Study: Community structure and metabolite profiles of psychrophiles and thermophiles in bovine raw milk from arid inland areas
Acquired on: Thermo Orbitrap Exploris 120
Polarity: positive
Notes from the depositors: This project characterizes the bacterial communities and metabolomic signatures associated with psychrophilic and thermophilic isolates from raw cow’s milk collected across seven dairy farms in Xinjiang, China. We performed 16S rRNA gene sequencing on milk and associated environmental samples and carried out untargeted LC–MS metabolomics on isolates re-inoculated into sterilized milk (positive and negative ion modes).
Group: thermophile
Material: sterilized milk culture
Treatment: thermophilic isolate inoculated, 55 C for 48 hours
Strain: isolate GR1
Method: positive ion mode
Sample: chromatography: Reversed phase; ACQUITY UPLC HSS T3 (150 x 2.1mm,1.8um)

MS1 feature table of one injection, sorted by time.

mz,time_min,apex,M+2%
212.119,3.90,1.1e5,-
347.548,3.90,9.2e4,-
320.952,3.90,8.4e4,-
640.395,3.90,6.0e4,-
372.221,3.91,3.2e5,-
194.176,3.92,4.9e4,-
117.091,3.92,3.2e5,-
166.144,3.92,9.3e4,-
427.600,3.92,4.8e4,-
178.123,3.93,4.8e4,-
345.900,3.93,1.0e5,-
220.097,3.93,4.9e4,-
238.108,3.94,9.3e4,-
260.090,3.94,5.4e4,-
564.360,3.94,2.0e5,-
394.234,3.95,7.0e4,-
518.347,3.95,4.4e4,-
350.208,3.95,6.5e4,-
331.225,3.95,4.4e4,-
128.107,3.95,4.0e4,-
460.256,3.96,5.7e4,-
345.575,3.96,4.6e4,-
230.141,3.96,3.9e4,-
608.387,3.99,1.4e5,-
416.250,3.99,5.2e4,-
100.510,3.99,2.1e5,-
380.887,3.99,1.2e5,-
314.176,4.00,5.3e4,-
281.197,4.00,1.2e5,-
303.179,4.00,7.4e4,-
514.304,4.01,4.1e4,-
323.975,4.01,6.8e4,-
428.229,4.01,5.2e4,-
295.197,4.02,4.4e4,-
308.877,4.02,6.2e4,-
652.413,4.03,8.3e4,-
258.098,4.03,1.2e5,-
185.115,4.03,8.8e4,-
298.090,4.04,2.1e5,-
379.229,4.04,8.8e4,-
259.152,4.06,1.3e5,-
460.276,4.06,5.0e4,-
254.197,4.06,4.7e4,-
237.170,4.06,2.3e5,-
258.980,4.06,1.5e5,-
460.255,4.06,1.4e5,-
376.757,4.06,1.4e5,-
276.791,4.07,5.3e4,-
357.237,4.07,4.3e4,-
348.723,4.07,3.9e4,-
354.744,4.08,4.5e4,-
281.786,4.08,4.4e4,-
181.102,4.08,3.2e5,-
106.065,4.08,6.5e4,-
199.126,4.08,5.3e4,-
267.986,4.09,1.9e5,-
109.101,4.09,9.2e4,-
375.768,4.09,4.7e4,-
325.223,4.09,4.0e4,-
155.107,4.09,1.2e5,-
370.737,4.09,5.2e4,-
689.965,4.09,4.5e4,-
334.981,4.10,1.3e5,-
379.250,4.10,7.6e4,-
259.381,4.10,5.8e4,-
324.822,4.10,4.8e4,-
668.453,4.11,2.0e5,-
173.118,4.11,6.8e4,-
217.192,4.11,4.5e4,-
195.088,4.11,2.8e5,-
334.731,4.11,2.3e5,-
217.070,4.11,9.4e4,-
251.176,4.11,5.8e4,-
352.232,4.11,5.5e4,-
445.637,4.12,2.0e5,-
153.077,4.12,1.2e5,-
603.343,4.12,6.0e4,-
645.939,4.12,5.4e4,-
259.181,4.12,1.1e5,-
430.962,4.12,7.2e4,-
284.187,4.12,6.0e4,-
268.186,4.13,9.2e4,-
668.955,4.13,9.1e4,-
401.263,4.13,8.4e4,-
567.365,4.13,7.9e4,-
483.648,4.13,7.0e4,-
267.785,4.13,2.5e5,-
323.473,4.13,2.0e5,-
334.480,4.14,2.8e5,-
102.034,4.14,2.6e5,-
460.313,4.14,6.1e4,-
323.724,4.14,1.6e5,-
528.319,4.15,1.1e5,-
140.068,4.15,4.4e4,-
238.121,4.15,3.1e5,-
429.237,4.15,1.1e5,-
423.276,4.15,1.0e5,-
351.981,4.15,6.5e4,-
236.105,4.15,6.5e4,-
260.103,4.15,5.5e4,-
211.167,4.15,5.0e4,-
469.328,4.16,9.8e4,-
183.194,4.16,5.2e4,-
345.486,4.16,5.1e4,-
290.592,4.16,8.6e4,-
431.296,4.16,6.3e4,-
281.197,4.16,5.0e4,-
298.223,4.17,4.8e4,-
650.398,4.17,4.4e4,-
321.725,4.17,3.9e4,-
445.289,4.17,9.7e4,-
446.306,4.17,7.6e4,-
540.030,4.17,5.9e4,-
667.952,4.18,2.2e5,-
290.993,4.18,4.1e4,-
182.191,4.18,3.5e5,-
321.223,4.18,7.2e4,-
315.816,4.18,5.6e4,-
290.792,4.19,8.2e4,-
268.387,4.19,4.0e4,-
460.647,4.20,3.8e4,-
445.972,4.20,1.8e5,-
467.303,4.20,1.1e5,-
724.968,4.20,7.5e4,-
540.365,4.20,6.4e4,-
716.436,4.20,4.4e4,-
281.987,4.20,3.8e4,-
241.204,4.21,7.4e4,-
345.737,4.21,5.1e4,-
578.407,4.21,1.3e5,-
528.773,4.21,1.1e5,-
526.295,4.21,8.8e4,-
324.622,4.21,8.3e4,-
315.616,4.21,7.4e4,-
228.233,4.22,9.5e4,-
493.282,4.22,8.9e4,-
196.181,4.22,8.6e4,-
489.316,4.22,8.0e4,-
251.186,4.23,1.5e5,-
125.096,4.24,5.2e4,-
273.168,4.24,2.6e5,-
200.521,4.24,1.9e5,-
469.328,4.24,1.5e5,-
511.329,4.24,1.0e5,-
244.216,4.24,8.2e4,-
300.279,4.25,3.7e5,-
213.114,4.25,4.3e4,-
316.017,4.25,4.0e4,-
363.239,4.25,1.0e5,-
276.590,4.25,5.2e4,-
262.238,4.25,4.6e4,-
533.342,4.26,1.1e5,-
306.207,4.26,3.9e4,-
274.172,4.26,3.9e4,-
394.268,4.26,3.8e4,-
384.161,4.26,1.4e5,-
362.988,4.26,1.2e5,-
113.071,4.26,4.2e4,-
542.336,4.26,3.9e4,-
507.298,4.27,2.5e5,-
555.355,4.28,7.9e4,-
485.360,4.28,4.3e4,-
280.191,4.28,4.0e4,-
271.116,4.28,5.1e4,-
485.313,4.29,2.0e5,-
313.178,4.29,6.1e4,-
262.181,4.30,1.2e5,-
562.304,4.30,8.7e4,-
577.368,4.30,8.2e4,-
425.302,4.30,4.5e4,-
599.381,4.31,6.3e4,-
140.082,4.31,3.9e4,-
534.341,4.31,1.2e5,-
368.245,4.31,4.8e4,-
174.186,4.32,1.4e5,-
285.067,4.32,4.0e4,-
621.394,4.33,4.2e4,-
127.112,4.33,4.0e4,-
324.421,4.34,8.2e4,-
249.170,4.34,4.1e4,-
155.071,4.35,4.0e4,-
262.238,4.35,3.2e5,-
228.233,4.35,1.8e5,-
234.134,4.35,8.2e4,-
256.060,4.35,6.1e4,-
157.549,4.35,4.2e4,-
173.081,4.36,2.5e5,-
317.033,4.36,9.9e4,-
334.035,4.36,9.6e4,-
255.064,4.36,5.2e4,-
464.301,4.36,4.3e4,-
473.314,4.36,6.0e4,-
499.329,4.37,6.6e4,-
182.045,4.37,2.8e5,-
528.206,4.37,3.8e4,-
478.976,4.37,5.7e4,-
168.030,4.37,5.2e4,-
487.329,4.38,1.4e5,-
216.196,4.38,6.1e4,-
302.021,4.38,5.9e4,-
493.651,4.38,4.6e4,-
220.109,4.39,1.6e5,-
306.265,4.39,7.4e4,-
415.279,4.40,3.8e4,-
302.212,4.40,1.2e5,-
523.003,4.40,5.4e4,-
508.327,4.40,5.1e4,-
251.186,4.41,1.2e5,-
273.168,4.41,8.3e4,-
544.315,4.41,2.2e5,-
537.678,4.41,6.0e4,-
901.824,4.42,6.9e4,-
552.353,4.43,5.4e4,-
358.260,4.43,4.8e4,-
574.288,4.43,4.1e4,-
811.743,4.43,4.0e4,-
567.029,4.43,6.3e4,-
724.968,4.43,5.5e4,-
844.456,4.43,4.2e4,-
163.133,4.45,7.7e4,-
581.704,4.45,5.2e4,-
596.380,4.45,5.2e4,-
185.115,4.45,1.8e5,-
179.118,4.45,5.1e4,-
219.139,4.46,1.5e5,-
901.935,4.46,1.1e5,-
611.055,4.46,5.9e4,-
625.731,4.46,4.9e4,-
548.357,4.46,3.6e5,6
558.309,4.46,3.1e5,7
394.096,4.47,4.3e4,-
283.116,4.48,2.2e5,-
261.134,4.48,9.5e4,-
427.828,4.48,6.2e4,-
901.602,4.48,5.8e4,-
285.554,4.48,1.0e5,-
198.149,4.48,1.0e5,-
344.133,4.48,5.5e4,-
584.382,4.48,4.9e4,-
901.712,4.49,5.4e4,-
517.340,4.50,4.0e4,-
177.128,4.52,8.3e4,-
257.137,4.52,4.2e4,-
598.398,4.52,2.1e5,7
372.276,4.53,5.1e4,-
243.157,4.54,1.4e5,-
221.175,4.54,5.2e4,-
265.189,4.54,4.3e4,-
811.642,4.54,3.9e4,-
447.333,4.55,1.2e5,-
243.207,4.55,5.0e4,-
295.227,4.55,4.7e4,-
309.228,4.56,1.1e5,-
331.210,4.56,9.4e4,-
902.047,4.56,4.4e4,-
229.142,4.56,3.9e4,-
540.365,4.57,4.7e4,-
584.354,4.57,4.1e4,-
529.350,4.58,5.5e4,-
230.154,4.58,5.0e4,-
155.047,4.60,7.0e4,-
205.061,4.60,5.5e4,-
220.131,4.61,4.5e4,-
182.154,4.62,7.1e4,-
267.186,4.62,3.9e4,-
572.346,4.62,2.4e5,10
405.275,4.62,4.2e4,-
412.322,4.63,4.4e4,-
540.030,4.63,5.6e4,-
501.308,4.64,4.6e4,-
304.285,4.64,4.4e4,-
292.203,4.64,9.9e4,-
618.367,4.64,9.1e4,-
233.079,4.65,7.3e4,-
314.185,4.65,4.8e4,-
268.213,4.65,4.3e4,-
347.428,4.66,4.2e4,-
243.157,4.66,3.0e5,-
219.175,4.66,3.0e5,15
196.061,4.66,2.9e5,-
263.186,4.66,6.3e4,-
285.168,4.66,6.2e4,-
168.030,4.66,4.1e4,-
260.103,4.68,1.2e5,-
290.270,4.68,6.3e4,-
632.382,4.69,1.3e5,-
221.115,4.69,5.4e4,-
614.429,4.70,1.2e5,-
383.146,4.70,8.0e4,-
256.191,4.70,4.0e4,-
102.034,4.70,3.2e5,-
354.265,4.70,1.2e5,-
236.230,4.70,8.4e4,-
423.139,4.70,8.4e4,-
471.453,4.71,6.6e4,-
294.898,4.71,5.6e4,-
178.123,4.71,2.9e5,-
135.081,4.71,8.8e4,-
230.176,4.72,1.2e5,-
571.470,4.72,1.0e5,-
102.536,4.72,3.9e4,-
212.165,4.72,3.0e5,-
252.158,4.72,1.0e5,-
809.542,4.72,4.4e4,-
264.158,4.73,1.2e5,-
242.176,4.73,8.2e4,-
332.317,4.73,4.8e4,-
519.409,4.73,3.9e4,-
358.148,4.74,8.4e4,-
187.065,4.74,6.1e4,-
264.225,4.74,8.8e4,-
295.173,4.75,1.1e5,13
325.249,4.75,4.6e4,-
340.231,4.76,1.7e5,-
347.230,4.76,6.8e4,-
257.223,4.76,5.6e4,-
279.205,4.76,5.4e4,-
265.202,4.76,5.1e4,-
202.217,4.76,3.6e5,-
542.341,4.77,3.9e4,-
438.323,4.78,4.2e4,-
262.238,4.78,5.4e4,-
339.215,4.78,4.1e4,-
811.642,4.78,4.0e4,-
263.201,4.78,3.9e4,-
590.404,4.79,9.4e4,-
281.212,4.79,8.8e4,-
334.296,4.79,9.2e4,-
222.147,4.80,2.4e5,-
216.196,4.80,1.4e5,-
587.396,4.80,1.2e5,-
262.217,4.80,1.2e5,-
705.247,4.80,4.1e4,-
251.734,4.80,3.4e5,-
238.179,4.80,6.3e4,-
376.203,4.80,5.8e4,-
200.165,4.81,1.8e5,-
219.175,4.81,2.0e5,-
264.233,4.81,1.1e5,-
313.127,4.82,2.8e5,-
291.145,4.82,5.0e4,-
308.171,4.82,4.2e4,-
614.393,4.83,3.5e5,8
244.228,4.83,1.1e5,-
583.378,4.83,5.7e4,-
304.286,4.83,6.5e4,-
542.508,4.84,7.0e4,-
605.391,4.84,4.4e4,-
627.404,4.84,4.1e4,-
389.253,4.85,4.4e4,-
293.212,4.85,4.7e4,-
221.115,4.85,4.3e4,-
360.294,4.86,1.2e5,-
113.060,4.86,8.3e4,-
329.169,4.87,2.5e5,-
125.096,4.87,1.1e5,-
247.155,4.87,1.0e5,-
274.238,4.87,6.6e4,-
414.338,4.88,7.9e4,-
648.377,4.89,2.2e5,12
343.254,4.89,5.4e4,-
178.100,4.89,5.1e4,-
234.147,4.90,4.8e4,-
228.233,4.90,4.0e4,-
315.179,4.91,5.0e4,-
433.365,4.91,4.9e4,-
159.117,4.92,6.5e4,-
270.243,4.92,4.6e4,-
397.162,4.93,2.0e5,-
237.147,4.93,5.4e4,-
437.154,4.93,3.3e5,-
380.263,4.93,2.5e5,-
252.216,4.94,6.1e4,-
377.820,4.94,1.9e5,-
302.197,4.94,5.5e4,-
455.353,4.95,3.4e5,6
514.391,4.95,6.5e4,-
245.176,4.95,5.8e4,-
186.186,4.95,5.6e4,-
198.186,4.95,1.5e5,-
180.175,4.95,1.1e5,-
634.411,4.95,4.5e4,-
307.014,4.95,4.2e4,-
427.427,4.95,4.2e4,-
587.396,4.95,4.1e4,-
590.384,4.95,4.1e4,-
181.159,4.95,4.1e4,-
642.329,4.96,6.7e4,-
208.170,4.96,4.5e4,-
546.358,4.96,4.2e4,-
167.071,4.96,4.7e4,-
345.117,4.96,4.0e4,-
304.286,4.97,7.4e4,-
625.256,4.98,4.8e4,-
179.042,4.98,4.6e4,-
130.050,4.98,1.7e5,-
300.254,4.98,1.6e5,-
307.087,4.98,9.7e4,-
177.128,4.98,5.9e4,-
195.138,4.99,3.3e5,-
